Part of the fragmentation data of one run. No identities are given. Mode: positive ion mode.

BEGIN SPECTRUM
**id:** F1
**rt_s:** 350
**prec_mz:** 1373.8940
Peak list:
- (84.046, 4)
- (126.054, 3)
- (127.068, 5)
- (138.056, 7)
- (138.083, 3)
- (144.062, 7)
- (146.983, 3)
- (164.944, 3)
- (168.063, 5)
- (169.068, 4)
- (184.073, 5)
- (186.016, 3)
- (186.075, 30)
- (187.048, 3)
- (187.080, 5)
- (188.081, 3)
- (204.086, 95)
- (205.094, 4)
- (305.980, 3)
- (307.169, 3)
- (365.941, 4)
- (366.138, 100)
- (367.142, 13)
- (367.198, 2)
- (368.142, 7)
- (528.167, 4)
- (530.214, 3)
- (666.640, 4)
- (667.651, 3)
- (684.576, 3)
- (684.648, 7)
- (685.656, 5)
- (809.572, 3)
- (810.603, 3)
- (1281.302, 3)
END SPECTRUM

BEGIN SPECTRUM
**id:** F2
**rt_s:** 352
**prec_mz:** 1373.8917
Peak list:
- (84.046, 3)
- (97.038, 3)
- (108.036, 3)
- (138.055, 4)
- (144.063, 6)
- (145.070, 4)
- (146.057, 4)
- (146.984, 3)
- (168.065, 5)
- (171.133, 4)
- (184.074, 2)
- (186.077, 31)
- (187.079, 5)
- (204.086, 57)
- (205.090, 9)
- (222.090, 4)
- (226.951, 3)
- (300.294, 6)
- (365.846, 3)
- (366.074, 7)
- (366.140, 100)
- (367.103, 3)
- (367.140, 16)
- (368.128, 7)
- (426.397, 3)
- (666.635, 4)
- (683.616, 3)
- (684.651, 5)
- (685.647, 3)
- (691.197, 3)
- (761.570, 3)
- (782.429, 3)
- (810.573, 4)
- (846.699, 4)
- (1107.664, 4)
- (1347.127, 5)
END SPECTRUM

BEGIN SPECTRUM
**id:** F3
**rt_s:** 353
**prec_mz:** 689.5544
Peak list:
- (98.976, 5)
- (102.097, 7)
- (104.109, 5)
- (125.002, 6)
- (127.065, 4)
- (131.079, 6)
- (144.064, 5)
- (153.127, 7)
- (159.079, 6)
- (162.026, 5)
- (184.038, 5)
- (184.074, 100)
- (185.082, 5)
- (186.078, 5)
- (204.081, 8)
- (220.222, 5)
- (264.259, 5)
- (282.275, 4)
- (283.282, 5)
- (300.289, 48)
- (301.292, 3)
- (323.222, 5)
- (367.148, 5)
- (423.446, 5)
- (456.258, 5)
- (475.275, 6)
- (582.468, 7)
- (597.412, 5)
- (667.640, 6)
- (686.664, 11)
- (687.498, 3)
- (687.635, 6)
END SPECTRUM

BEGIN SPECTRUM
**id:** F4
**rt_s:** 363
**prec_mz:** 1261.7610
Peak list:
- (84.031, 3)
- (97.030, 2)
- (109.051, 2)
- (116.838, 2)
- (126.054, 6)
- (127.037, 2)
- (138.055, 7)
- (144.068, 12)
- (145.066, 2)
- (168.064, 6)
- (186.075, 36)
- (187.080, 4)
- (188.079, 3)
- (204.087, 85)
- (204.143, 3)
- (205.086, 7)
- (215.893, 2)
- (222.101, 2)
- (273.275, 2)
- (353.225, 2)
- (366.139, 100)
- (367.142, 16)
- (368.145, 5)
- (376.828, 2)
- (385.157, 2)
- (528.201, 2)
- (554.510, 6)
- (555.503, 2)
- (572.520, 9)
- (573.520, 4)
- (783.554, 2)
- (949.435, 2)
END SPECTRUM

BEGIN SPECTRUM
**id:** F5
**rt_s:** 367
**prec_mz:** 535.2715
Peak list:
- (93.064, 5)
- (120.083, 3)
- (137.097, 4)
- (149.139, 4)
- (161.136, 5)
- (199.116, 5)
- (203.191, 4)
- (236.235, 11)
- (252.265, 5)
- (253.275, 4)
- (264.268, 7)
- (265.277, 4)
- (282.278, 3)
- (320.258, 4)
- (433.234, 5)
- (462.232, 3)
- (463.240, 4)
- (463.282, 4)
- (464.213, 4)
- (476.197, 3)
- (476.252, 6)
- (477.256, 6)
- (477.957, 4)
- (493.267, 4)
- (507.277, 8)
- (517.271, 3)
- (533.366, 3)
- (535.268, 100)
END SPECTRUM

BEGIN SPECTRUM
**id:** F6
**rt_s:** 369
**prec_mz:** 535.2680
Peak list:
- (184.066, 4)
- (218.151, 4)
- (223.068, 4)
- (224.227, 4)
- (225.046, 4)
- (236.237, 3)
- (237.241, 4)
- (252.254, 5)
- (262.257, 3)
- (264.262, 8)
- (285.005, 4)
- (437.822, 4)
- (448.210, 4)
- (448.277, 3)
- (462.160, 4)
- (462.214, 3)
- (463.283, 8)
- (464.254, 3)
- (476.255, 8)
- (477.262, 5)
- (497.335, 3)
- (507.278, 7)
- (508.266, 4)
- (519.770, 5)
- (521.215, 4)
- (535.269, 100)
END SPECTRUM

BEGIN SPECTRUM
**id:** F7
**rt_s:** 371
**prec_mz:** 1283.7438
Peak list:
- (144.069, 9)
- (167.052, 6)
- (168.073, 8)
- (186.077, 20)
- (188.078, 10)
- (204.084, 20)
- (333.207, 7)
- (366.139, 58)
- (367.146, 18)
- (572.562, 7)
- (723.474, 5)
- (751.525, 5)
- (918.636, 6)
- (1281.669, 7)
- (1283.744, 100)
END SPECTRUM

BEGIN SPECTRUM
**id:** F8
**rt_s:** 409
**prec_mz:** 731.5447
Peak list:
- (85.092, 3)
- (97.099, 3)
- (104.107, 3)
- (111.084, 3)
- (121.106, 3)
- (125.001, 7)
- (148.120, 3)
- (155.011, 3)
- (165.091, 21)
- (166.092, 6)
- (173.064, 3)
- (178.162, 3)
- (179.099, 3)
- (184.074, 100)
- (184.115, 4)
- (185.074, 3)
- (189.167, 3)
- (191.180, 3)
- (205.124, 5)
- (266.288, 4)
- (282.279, 7)
- (283.281, 4)
- (284.291, 5)
- (300.128, 3)
- (301.297, 4)
- (302.304, 11)
- (337.277, 4)
- (339.285, 9)
- (341.297, 3)
- (351.205, 3)
- (367.320, 3)
- (403.181, 3)
- (589.564, 3)
- (591.565, 4)
- (593.570, 3)
- (728.479, 4)
END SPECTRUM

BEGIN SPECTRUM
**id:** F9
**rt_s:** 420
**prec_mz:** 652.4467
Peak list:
- (86.089, 2)
- (123.066, 2)
- (178.121, 5)
- (184.072, 9)
- (218.154, 100)
- (219.155, 17)
- (264.267, 8)
- (435.300, 76)
- (436.304, 27)
- (437.309, 5)
- (632.631, 3)
- (633.615, 2)
- (636.607, 2)
END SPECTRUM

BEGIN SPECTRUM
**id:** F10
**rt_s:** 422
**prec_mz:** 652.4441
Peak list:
- (49.973, 4)
- (111.075, 4)
- (125.131, 4)
- (133.100, 4)
- (178.123, 4)
- (184.039, 5)
- (184.074, 9)
- (186.076, 5)
- (209.107, 4)
- (218.061, 4)
- (218.155, 100)
- (219.157, 12)
- (220.170, 4)
- (236.245, 4)
- (247.224, 4)
- (250.253, 4)
- (252.267, 4)
- (264.239, 10)
- (264.268, 22)
- (265.267, 6)
- (266.288, 6)
- (280.258, 4)
- (282.280, 6)
- (297.258, 4)
- (298.227, 4)
- (372.234, 5)
- (405.251, 5)
- (435.163, 4)
- (435.298, 76)
- (436.305, 31)
- (437.306, 7)
- (618.574, 4)
- (634.655, 7)
- (636.640, 5)
- (637.434, 5)
- (650.443, 7)
END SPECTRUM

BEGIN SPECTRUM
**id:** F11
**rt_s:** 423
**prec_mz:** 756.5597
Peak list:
- (86.077, 2)
- (86.098, 3)
- (95.090, 4)
- (97.072, 3)
- (109.092, 3)
- (126.021, 3)
- (129.087, 3)
- (131.086, 3)
- (133.070, 2)
- (146.980, 3)
- (148.003, 4)
- (157.121, 4)
- (163.148, 3)
- (165.093, 10)
- (177.093, 6)
- (184.022, 2)
- (184.073, 100)
- (185.075, 4)
- (189.117, 3)
- (205.143, 3)
- (233.175, 5)
- (273.249, 3)
- (288.128, 3)
- (310.311, 6)
- (330.297, 8)
- (338.258, 2)
- (342.295, 2)
- (400.379, 3)
- (425.247, 3)
- (462.271, 3)
- (485.328, 2)
- (502.248, 3)
- (599.479, 2)
- (638.525, 3)
- (754.465, 4)
- (756.559, 40)
END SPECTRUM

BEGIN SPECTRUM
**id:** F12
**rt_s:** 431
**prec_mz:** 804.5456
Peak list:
- (86.100, 8)
- (101.045, 8)
- (121.095, 8)
- (137.123, 8)
- (146.980, 27)
- (149.098, 7)
- (164.996, 8)
- (184.025, 8)
- (184.073, 100)
- (185.080, 12)
- (236.235, 9)
- (292.304, 9)
- (311.245, 8)
- (321.241, 7)
- (526.339, 7)
- (565.693, 8)
- (597.472, 11)
- (599.462, 8)
- (619.468, 17)
- (620.459, 10)
- (621.480, 13)
- (622.502, 10)
- (625.514, 9)
- (627.707, 9)
- (693.466, 7)
- (743.422, 8)
- (745.478, 11)
- (784.006, 8)
- (786.774, 7)
- (795.585, 8)
- (800.468, 7)
- (801.725, 7)
- (802.484, 9)
- (802.518, 8)
- (802.568, 7)
- (804.544, 7)
END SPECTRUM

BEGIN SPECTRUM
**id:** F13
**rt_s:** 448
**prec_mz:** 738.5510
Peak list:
- (102.067, 9)
- (109.107, 9)
- (133.087, 9)
- (147.111, 7)
- (157.126, 13)
- (175.133, 12)
- (184.075, 14)
- (253.152, 8)
- (253.218, 7)
- (299.060, 9)
- (373.341, 6)
- (414.305, 7)
- (424.381, 9)
- (455.272, 8)
- (466.378, 7)
- (505.335, 8)
- (550.370, 5)
- (551.414, 7)
- (563.387, 5)
- (574.532, 7)
- (617.447, 7)
- (651.421, 8)
- (670.613, 7)
- (688.347, 7)
- (721.714, 8)
- (725.989, 7)
- (731.672, 7)
- (735.522, 5)
- (738.545, 100)
END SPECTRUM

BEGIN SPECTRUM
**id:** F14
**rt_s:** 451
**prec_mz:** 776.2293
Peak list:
- (95.085, 10)
- (97.064, 13)
- (101.065, 9)
- (147.053, 9)
- (149.046, 12)
- (167.054, 13)
- (184.074, 48)
- (207.133, 12)
- (223.062, 27)
- (224.066, 13)
- (225.043, 12)
- (264.280, 9)
- (265.269, 11)
- (281.054, 19)
- (282.039, 10)
- (285.009, 17)
- (297.078, 17)
- (299.061, 23)
- (300.066, 16)
- (303.022, 22)
- (341.017, 15)
- (342.017, 13)
- (355.071, 100)
- (356.072, 35)
- (357.068, 16)
- (358.064, 13)
- (359.026, 42)
- (371.101, 26)
- (372.105, 11)
- (373.081, 14)
- (429.091, 15)
- (430.090, 15)
- (445.126, 9)
- (717.457, 9)
- (737.484, 9)
- (772.606, 9)
END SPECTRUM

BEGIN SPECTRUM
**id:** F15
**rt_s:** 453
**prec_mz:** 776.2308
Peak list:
- (167.056, 13)
- (184.075, 22)
- (223.063, 54)
- (224.063, 9)
- (225.043, 27)
- (227.040, 9)
- (266.999, 8)
- (268.974, 6)
- (281.049, 16)
- (285.010, 36)
- (286.007, 8)
- (287.003, 8)
- (297.082, 6)
- (299.061, 64)
- (300.062, 16)
- (301.063, 11)
- (303.018, 21)
- (304.018, 8)
- (341.020, 19)
- (355.071, 100)
- (356.070, 51)
- (357.068, 19)
- (358.984, 5)
- (359.028, 47)
- (360.029, 19)
- (361.030, 8)
- (371.100, 33)
- (372.097, 11)
- (373.080, 22)
- (374.076, 11)
- (375.083, 6)
- (415.029, 10)
- (429.091, 27)
- (445.119, 9)
- (446.119, 6)
- (447.113, 5)
END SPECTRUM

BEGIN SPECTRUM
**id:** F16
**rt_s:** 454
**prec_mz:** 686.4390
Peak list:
- (135.106, 4)
- (161.125, 5)
- (165.087, 4)
- (172.130, 5)
- (184.082, 5)
- (194.118, 4)
- (210.156, 4)
- (239.147, 4)
- (252.265, 4)
- (256.175, 4)
- (264.265, 6)
- (282.248, 3)
- (282.286, 3)
- (283.241, 4)
- (284.294, 3)
- (299.084, 4)
- (300.242, 4)
- (300.288, 12)
- (301.288, 5)
- (415.225, 5)
- (438.297, 4)
- (441.198, 3)
- (498.253, 3)
- (499.260, 3)
- (546.371, 5)
- (553.335, 4)
- (554.335, 3)
- (563.376, 5)
- (606.546, 3)
- (632.927, 4)
- (666.642, 3)
- (667.627, 3)
- (684.833, 3)
- (686.438, 100)
END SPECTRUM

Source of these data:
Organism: Mus musculus
Instrument: impact
Genotype: ApoE knockout
Material: feces
Title: ApoE-Knockout Mice Hypoxia Antibiotics
Tags: Fecal, Mouse, Hypoxia
MassIVE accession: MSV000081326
